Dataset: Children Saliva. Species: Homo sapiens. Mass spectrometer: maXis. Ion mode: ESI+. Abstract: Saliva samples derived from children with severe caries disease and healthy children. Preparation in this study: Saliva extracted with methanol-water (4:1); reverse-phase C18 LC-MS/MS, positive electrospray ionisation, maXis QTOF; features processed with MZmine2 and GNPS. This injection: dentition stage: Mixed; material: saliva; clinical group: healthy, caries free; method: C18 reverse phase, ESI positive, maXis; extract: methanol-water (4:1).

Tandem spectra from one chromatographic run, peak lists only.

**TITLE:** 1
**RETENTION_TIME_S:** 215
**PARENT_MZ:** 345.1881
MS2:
{100.0777, 587};{163.0698, 587};{169.0866, 271};{177.0945, 230};{202.9542, 197};{207.0979, 999};{212.8817, 178};{226.0989, 245};{239.1283, 323};{240.1325, 186}
{269.1371, 412};{269.1886, 312};{309.2012, 267}

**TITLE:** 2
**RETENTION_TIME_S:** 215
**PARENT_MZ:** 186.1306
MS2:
{127.0953, 141};{140.0668, 89};{145.1032, 148};{145.9233, 106};{146.1081, 91};{149.1351, 108};{158.1244, 158};{163.1121, 597};{164.1352, 99};{165.1135, 60}
{168.1050, 144};{171.8304, 62};{186.1310, 999}

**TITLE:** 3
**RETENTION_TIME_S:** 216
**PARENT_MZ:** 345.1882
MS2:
{163.0731, 412};{177.0947, 999};{178.0765, 185};{187.0152, 119};{207.0976, 786};{207.1334, 185};{239.1034, 172};{243.0038, 255};{265.9700, 249};{269.1227, 329}
{269.1733, 266};{278.8949, 172};{283.0488, 149};{286.0860, 299};{298.9858, 138};{299.7453, 205};{311.1853, 185};{327.1962, 335}

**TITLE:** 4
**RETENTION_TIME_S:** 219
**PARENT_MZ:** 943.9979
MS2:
{235.1334, 95};{256.1146, 81};{301.9116, 123};{309.2741, 128};{380.8446, 82};{507.0192, 77};{516.8328, 62};{563.9689, 115};{598.9739, 82};{722.0999, 96}
{733.0076, 87};{750.6219, 65};{782.6060, 66};{807.6814, 115};{812.9028, 77};{842.9155, 240};{908.2818, 58};{943.9916, 999}

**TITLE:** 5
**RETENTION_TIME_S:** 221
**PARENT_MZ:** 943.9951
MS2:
{169.0485, 111};{388.7306, 100};{391.0688, 102};{540.8547, 123};{555.9016, 194};{580.6819, 40};{645.8618, 52};{677.0190, 184};{684.0619, 111};{715.7760, 96}
{736.2164, 60};{757.1673, 92};{779.4182, 56};{821.1838, 102};{943.9852, 999}

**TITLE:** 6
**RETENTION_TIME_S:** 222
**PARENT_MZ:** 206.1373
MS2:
{143.9673, 549};{143.9945, 152};{149.0280, 483};{188.1398, 999}

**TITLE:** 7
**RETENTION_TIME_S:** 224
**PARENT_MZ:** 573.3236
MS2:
{164.0682, 117};{165.0816, 111};{177.0877, 481};{177.1148, 106};{207.0980, 364};{227.1294, 200};{239.1418, 99};{283.1470, 775};{284.1492, 224};{301.1651, 121}
{302.0414, 99};{312.1766, 118};{315.1763, 999};{316.1795, 198};{347.2133, 109};{353.0053, 99};{442.8391, 113};{543.3043, 106}

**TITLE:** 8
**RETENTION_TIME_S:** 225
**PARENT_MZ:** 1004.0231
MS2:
{191.1808, 70};{220.0927, 115};{337.1503, 99};{394.0038, 82};{568.9034, 45};{621.1071, 49};{694.6501, 52};{712.7347, 103};{749.9536, 109};{801.6290, 65}
{810.7346, 99};{888.8997, 60};{919.7711, 48};{937.2415, 49};{943.9845, 999};{944.9932, 410};{964.7848, 70};{971.6454, 85}

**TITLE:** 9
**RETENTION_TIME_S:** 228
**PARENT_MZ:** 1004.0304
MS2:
{212.0381, 86};{228.1345, 115};{500.7703, 86};{704.8308, 91};{749.0640, 68};{786.0035, 91};{806.7841, 67};{830.9863, 67};{943.9269, 65};{944.0009, 999}
{945.0163, 223};{990.7700, 104};{1002.0365, 91}

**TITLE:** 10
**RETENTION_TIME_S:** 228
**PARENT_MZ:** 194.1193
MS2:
{93.0272, 168};{194.1173, 999}

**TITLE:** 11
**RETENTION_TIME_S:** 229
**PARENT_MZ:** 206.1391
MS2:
{102.0526, 78};{206.1373, 999}

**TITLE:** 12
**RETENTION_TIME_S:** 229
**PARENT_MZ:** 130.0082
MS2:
{97.0075, 153};{130.0076, 999}

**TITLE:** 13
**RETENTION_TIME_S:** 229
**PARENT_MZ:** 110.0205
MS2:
{77.9962, 300};{86.0064, 434};{87.0053, 439};{90.9465, 334};{95.9495, 252};{110.0186, 999}

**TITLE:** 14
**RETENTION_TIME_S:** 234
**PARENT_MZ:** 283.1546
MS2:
{109.0768, 60};{123.0387, 55};{135.1185, 57};{166.9095, 43};{177.0867, 852};{178.0893, 72};{178.9277, 52};{193.1343, 91};{207.0968, 999};{208.0972, 220}
{209.0996, 40};{253.1094, 60}

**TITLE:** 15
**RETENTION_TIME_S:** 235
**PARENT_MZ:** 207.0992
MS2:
{150.0717, 78};{166.9623, 97};{177.0865, 999};{188.1300, 82};{207.1003, 198}

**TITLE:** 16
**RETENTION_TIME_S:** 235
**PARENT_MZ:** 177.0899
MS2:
{132.0020, 796};{154.9276, 474};{158.0014, 990};{159.0138, 999}

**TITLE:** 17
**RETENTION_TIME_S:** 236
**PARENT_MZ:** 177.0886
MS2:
{116.9799, 163};{117.0729, 251};{134.0442, 194};{141.0940, 194};{154.9358, 100};{172.9529, 197};{177.0887, 999}

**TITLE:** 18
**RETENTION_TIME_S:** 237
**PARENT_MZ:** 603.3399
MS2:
{160.9475, 182};{177.0927, 498};{195.0981, 467};{197.0967, 182};{197.9911, 197};{207.0977, 729};{212.1560, 272};{251.8746, 184};{253.1380, 208};{271.1419, 265}
{283.1522, 628};{284.1525, 426};{315.1725, 999};{378.2261, 184};{414.1831, 234};{419.1018, 249};{509.2779, 184};{571.2953, 503}

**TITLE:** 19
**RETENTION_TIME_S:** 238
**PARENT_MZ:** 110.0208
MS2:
{82.9961, 999};{87.0032, 370};{90.9482, 808};{102.0093, 932}

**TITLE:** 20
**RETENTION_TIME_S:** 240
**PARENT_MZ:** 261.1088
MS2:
{141.1270, 209};{189.1629, 230};{196.9772, 263};{197.0368, 128};{197.1637, 222};{218.9362, 274};{220.0627, 185};{226.9138, 245};{238.9332, 138};{246.0546, 167}
{261.1106, 999}

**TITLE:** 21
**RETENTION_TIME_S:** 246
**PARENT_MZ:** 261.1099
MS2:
{107.9290, 102};{163.0710, 93};{201.9188, 46};{213.9469, 60};{221.9736, 52};{224.0337, 68};{261.1085, 999}

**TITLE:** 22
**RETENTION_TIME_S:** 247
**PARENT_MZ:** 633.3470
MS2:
{163.0741, 959};{177.0886, 377};{178.0964, 420};{207.0976, 999};{240.1192, 305};{253.1433, 412};{255.1240, 329};{283.1586, 290};{315.1743, 531};{341.0140, 254}
{353.6865, 412};{536.9910, 254};{557.9791, 491};{558.9363, 274};{569.3151, 250};{570.3049, 325};{603.3154, 262};{631.3351, 297}

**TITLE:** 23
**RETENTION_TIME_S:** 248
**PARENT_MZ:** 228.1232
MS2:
{147.9460, 339};{184.9713, 276};{186.9745, 534};{187.1169, 624};{228.1217, 999}

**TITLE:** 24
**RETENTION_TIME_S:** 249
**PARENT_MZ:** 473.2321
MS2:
{124.0137, 98};{177.1255, 77};{228.1682, 91};{266.1740, 74};{274.8294, 80};{343.9526, 87};{355.1591, 80};{364.8349, 84};{381.1713, 103};{381.1950, 77}
{409.8278, 70};{470.3572, 56};{470.8843, 70};{473.2317, 999}

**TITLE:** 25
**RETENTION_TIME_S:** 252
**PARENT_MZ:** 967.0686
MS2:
{167.0448, 58};{233.9048, 54};{277.9140, 62};{292.9029, 81};{292.9427, 70};{480.9424, 47};{482.9474, 60};{565.9623, 149};{675.9684, 47};{677.9777, 51}
{789.5688, 51};{789.9798, 168};{791.1830, 49};{921.9115, 50};{922.0099, 999};{922.1426, 53};{922.8768, 49};{923.0095, 216}

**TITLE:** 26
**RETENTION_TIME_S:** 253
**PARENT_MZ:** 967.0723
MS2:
{321.9299, 40};{789.9821, 106};{922.0165, 999};{923.0134, 155}

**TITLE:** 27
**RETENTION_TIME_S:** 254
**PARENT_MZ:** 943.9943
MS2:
{301.8963, 143};{435.7954, 141};{446.9137, 91};{486.8955, 115};{519.0576, 156};{547.7589, 130};{567.1147, 137};{661.8052, 113};{677.9379, 191};{716.7307, 134}
{812.1268, 74};{812.5473, 91};{815.8228, 104};{830.0348, 97};{869.1384, 80};{879.0183, 93};{906.9141, 89};{943.9943, 999}

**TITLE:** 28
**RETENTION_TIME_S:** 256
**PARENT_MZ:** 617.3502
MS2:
{165.0863, 643};{177.0881, 409};{178.0937, 99};{195.0705, 83};{195.0970, 771};{207.0966, 855};{241.1409, 95};{254.1464, 90};{271.1474, 250};{271.1967, 80}
{272.1364, 95};{283.1486, 549};{284.1531, 159};{309.0028, 98};{349.1436, 109};{359.2019, 485};{585.3228, 999};{586.3307, 202}

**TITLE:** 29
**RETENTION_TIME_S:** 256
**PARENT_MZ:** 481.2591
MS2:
{177.0862, 505};{178.0947, 192};{207.0979, 693};{208.1044, 316};{263.1509, 147};{267.1185, 213};{283.1542, 999};{285.1542, 145};{329.1816, 184};{343.1713, 327}
{344.1690, 165};{359.2013, 536};{360.2124, 203};{361.1918, 165};{399.8667, 205};{401.1197, 134};{422.3489, 143};{481.2564, 132}

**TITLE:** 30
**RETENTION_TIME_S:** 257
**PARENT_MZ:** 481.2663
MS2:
{176.1136, 187};{177.0860, 999};{207.0945, 555};{209.0286, 237};{253.0734, 210};{254.1270, 276};{267.1181, 185};{283.1526, 679};{313.1540, 153};{329.1910, 335}
{330.2119, 232};{342.8884, 175};{344.9672, 160};{359.2045, 935};{361.1960, 180};{393.9929, 160};{409.8818, 168};{426.0215, 160}

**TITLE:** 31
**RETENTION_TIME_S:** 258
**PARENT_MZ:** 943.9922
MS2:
{255.0060, 187};{334.2854, 269};{390.7874, 91};{614.0328, 250};{640.8035, 118};{673.6478, 169};{737.3701, 193};{826.9888, 226};{827.2426, 163};{831.2064, 106}
{851.8238, 130};{904.9827, 205};{942.2799, 193};{943.9819, 999}

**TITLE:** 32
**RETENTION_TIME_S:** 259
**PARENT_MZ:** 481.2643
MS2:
{177.0908, 429};{207.1073, 999};{208.1130, 306};{209.1121, 217};{254.1449, 226};{283.1123, 200};{283.1517, 359};{292.8779, 217};{313.1748, 282};{329.1907, 197}
{345.1992, 194};{359.2057, 350};{377.2129, 215};{390.2281, 291};{397.1711, 232};{429.0601, 200};{442.9356, 212};{445.1411, 223}

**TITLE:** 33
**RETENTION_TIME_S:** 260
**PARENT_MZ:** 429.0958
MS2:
{123.0757, 45};{163.0742, 39};{167.0172, 258};{184.0452, 53};{190.0961, 44};{202.0298, 43};{225.1196, 39};{226.0467, 74};{226.1028, 62};{246.0650, 37}
{250.9522, 46};{371.0807, 45};{383.2561, 58};{387.0863, 56};{397.2310, 41};{409.0754, 45};{413.9919, 45};{429.0920, 999}

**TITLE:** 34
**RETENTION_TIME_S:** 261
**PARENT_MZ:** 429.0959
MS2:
{104.0522, 36};{131.0590, 87};{162.0921, 78};{166.0347, 27};{167.0171, 109};{184.0736, 31};{190.0959, 29};{214.2502, 37};{226.0616, 80};{244.0626, 109}
{336.9100, 32};{367.0765, 47};{367.2480, 29};{387.0804, 61};{409.0911, 35};{410.1089, 29};{427.1952, 29};{429.0954, 999}

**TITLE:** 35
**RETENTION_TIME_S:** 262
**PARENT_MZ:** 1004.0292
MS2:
{263.0529, 279};{396.8202, 125};{399.2723, 308};{494.0350, 304};{566.6593, 117};{608.0783, 133};{613.7000, 279};{696.9845, 250};{700.7859, 221};{704.5349, 425}
{763.0360, 370};{801.3307, 270};{924.7347, 112};{943.9941, 999};{944.1008, 216};{944.8986, 308};{944.9954, 166};{996.9594, 320}

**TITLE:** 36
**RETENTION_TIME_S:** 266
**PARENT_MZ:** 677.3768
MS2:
{162.9721, 178};{163.0698, 198};{177.0883, 735};{178.0950, 198};{195.1376, 174};{207.0995, 999};{269.1269, 338};{283.1481, 225};{284.1650, 207};{301.1612, 211}
{315.1768, 266};{359.1897, 181};{521.2753, 195};{522.2683, 193};{531.0422, 204};{583.2972, 364};{613.3116, 178};{645.3519, 254}

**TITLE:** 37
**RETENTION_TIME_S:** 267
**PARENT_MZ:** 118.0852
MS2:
{90.0039, 140};{118.0853, 999}

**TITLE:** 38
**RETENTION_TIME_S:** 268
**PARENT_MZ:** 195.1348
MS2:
{111.0793, 593};{113.9600, 702};{135.0407, 999};{151.0820, 821};{151.1154, 821};{151.1438, 603};{153.9517, 504};{154.9717, 979}

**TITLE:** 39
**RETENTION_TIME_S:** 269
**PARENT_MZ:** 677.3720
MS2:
{183.1024, 354};{207.1030, 999};{208.0984, 259};{223.1269, 228};{225.1093, 354};{239.1292, 275};{240.1167, 262};{253.1371, 335};{269.1144, 256};{270.1283, 234}
{283.1507, 367};{315.1755, 613};{351.9776, 240};{365.0435, 269};{465.8316, 240};{475.2188, 250};{613.3000, 335};{645.3522, 386}

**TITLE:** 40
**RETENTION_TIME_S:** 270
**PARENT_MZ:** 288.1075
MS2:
{103.0520, 265};{107.0495, 196};{145.0735, 40};{155.1015, 137};{167.0242, 151};{184.0370, 319};{184.0516, 254};{186.1215, 270};{201.1510, 93};{224.1169, 275}
{224.9894, 102};{244.1084, 121};{249.0909, 168};{263.9518, 221};{269.1510, 149};{269.2565, 116};{286.1107, 168};{288.1067, 999}

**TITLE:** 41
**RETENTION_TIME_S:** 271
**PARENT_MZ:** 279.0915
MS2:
{95.0866, 663};{168.9590, 488};{179.1054, 695};{201.0459, 999};{239.9563, 480};{267.9049, 264}

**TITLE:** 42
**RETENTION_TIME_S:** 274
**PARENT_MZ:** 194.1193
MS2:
{82.0626, 179};{83.0735, 481};{125.1044, 214};{135.0469, 183};{137.0560, 25};{138.1299, 150};{169.9460, 148};{194.1192, 999}

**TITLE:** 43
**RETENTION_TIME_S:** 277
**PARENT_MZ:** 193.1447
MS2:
{81.0674, 389};{82.0620, 653};{83.0721, 999};{96.0764, 311};{109.0819, 324};{135.0425, 649};{138.1266, 281};{162.0492, 234}

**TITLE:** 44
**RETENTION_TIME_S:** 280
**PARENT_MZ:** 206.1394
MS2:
{102.0567, 229};{115.0740, 181};{188.1213, 44};{206.1406, 999}

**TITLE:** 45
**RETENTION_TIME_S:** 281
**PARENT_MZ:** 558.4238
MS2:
{104.0119, 68};{117.0891, 415};{118.0950, 94};{147.0268, 64};{175.1329, 216};{176.1370, 185};{233.1745, 111};{291.2184, 158};{292.2315, 80};{315.1325, 85}
{407.2942, 73};{407.3362, 92};{425.3130, 101};{461.1447, 94};{536.4896, 99};{541.3907, 777};{542.3933, 213};{558.4175, 999}

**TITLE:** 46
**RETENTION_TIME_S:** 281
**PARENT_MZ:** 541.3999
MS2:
{117.0944, 637};{140.0688, 275};{157.0887, 197};{175.1339, 553};{233.1745, 999};{234.1746, 246};{291.2202, 414};{293.1699, 352};{311.1054, 220};{349.2569, 213}
{368.2630, 197};{424.4860, 242};{444.7753, 236};{480.4921, 236};{509.9991, 278};{521.0219, 281};{539.3137, 249};{541.3935, 504}

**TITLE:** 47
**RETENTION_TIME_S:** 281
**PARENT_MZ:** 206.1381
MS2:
{188.1143, 196};{190.8543, 190};{206.1365, 999}

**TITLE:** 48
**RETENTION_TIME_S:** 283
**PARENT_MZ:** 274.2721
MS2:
{135.1069, 116};{183.1716, 148};{184.1740, 110};{193.9705, 141};{209.9696, 110};{227.1561, 122};{254.2485, 98};{255.2016, 193};{274.2716, 999}

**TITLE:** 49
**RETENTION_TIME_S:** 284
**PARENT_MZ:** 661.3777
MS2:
{163.0721, 474};{164.0832, 246};{177.0878, 398};{178.0862, 418};{207.0971, 999};{234.0101, 197};{239.1315, 434};{253.1405, 420};{277.1646, 208};{283.1501, 503}
{297.1692, 206};{315.1761, 380};{330.1889, 190};{359.2098, 561};{542.9453, 217};{597.3260, 664};{629.3544, 959};{630.3418, 199}

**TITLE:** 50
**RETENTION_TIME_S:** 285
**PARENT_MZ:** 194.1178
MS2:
{84.0818, 354};{152.9703, 39};{194.1194, 999}

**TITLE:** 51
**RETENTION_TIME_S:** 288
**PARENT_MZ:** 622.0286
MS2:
{211.9782, 48};{225.9297, 61};{226.9788, 65};{229.9223, 53};{274.9404, 46};{289.9423, 53};{307.9579, 42};{351.9608, 106};{393.9686, 48};{434.0081, 52}
{477.8847, 55};{477.9966, 57};{486.1741, 44};{540.0027, 44};{541.0181, 43};{558.0135, 99};{559.0452, 50};{622.0255, 999}

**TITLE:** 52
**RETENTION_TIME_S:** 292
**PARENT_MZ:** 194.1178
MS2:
{134.0162, 154};{135.0392, 156};{136.0804, 173};{159.0874, 163};{194.1191, 999}

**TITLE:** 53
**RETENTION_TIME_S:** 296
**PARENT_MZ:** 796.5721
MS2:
{376.2590, 939};{377.2618, 249};{378.2616, 42};{421.3156, 999};{422.3194, 240}

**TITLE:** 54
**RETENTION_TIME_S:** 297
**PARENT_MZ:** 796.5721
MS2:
{293.1960, 44};{376.2576, 999};{377.2607, 245};{421.3183, 874};{422.3203, 213}

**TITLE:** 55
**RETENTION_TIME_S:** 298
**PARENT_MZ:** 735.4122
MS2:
{177.0871, 660};{207.0965, 804};{253.1399, 330};{283.1530, 999};{329.1885, 787};{359.2010, 466};{376.2537, 110};{438.1967, 127};{456.0358, 132};{483.7522, 193}
{502.5962, 142};{551.3011, 117};{598.3278, 124};{627.3196, 169};{673.3731, 311};{674.4047, 129};{688.0820, 134};{732.5273, 127}

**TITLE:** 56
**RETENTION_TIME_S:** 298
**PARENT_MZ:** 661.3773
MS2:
{177.0873, 603};{207.0989, 881};{208.0997, 99};{239.1228, 50};{253.1382, 73};{283.1510, 898};{284.1503, 81};{315.1764, 999};{316.1807, 107}

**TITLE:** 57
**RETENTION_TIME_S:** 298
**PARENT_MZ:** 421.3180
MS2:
{358.2509, 52};{376.2573, 999};{377.2606, 259};{378.2626, 92};{421.3191, 662}

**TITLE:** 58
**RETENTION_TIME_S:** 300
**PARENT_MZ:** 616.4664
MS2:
{117.0889, 507};{134.9905, 192};{175.1242, 550};{191.1290, 190};{215.9834, 170};{233.1717, 396};{244.0816, 262};{257.1360, 202};{291.2087, 247};{312.2198, 163}
{342.1591, 190};{399.0157, 199};{425.1569, 211};{541.4612, 207};{570.9552, 182};{599.4338, 999};{600.4284, 199};{614.0899, 230}

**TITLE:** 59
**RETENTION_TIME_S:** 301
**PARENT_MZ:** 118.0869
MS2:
{91.0539, 48};{118.0853, 999}

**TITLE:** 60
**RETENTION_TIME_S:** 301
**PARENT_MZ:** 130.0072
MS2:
{111.1211, 564};{116.9856, 277};{130.0061, 999}
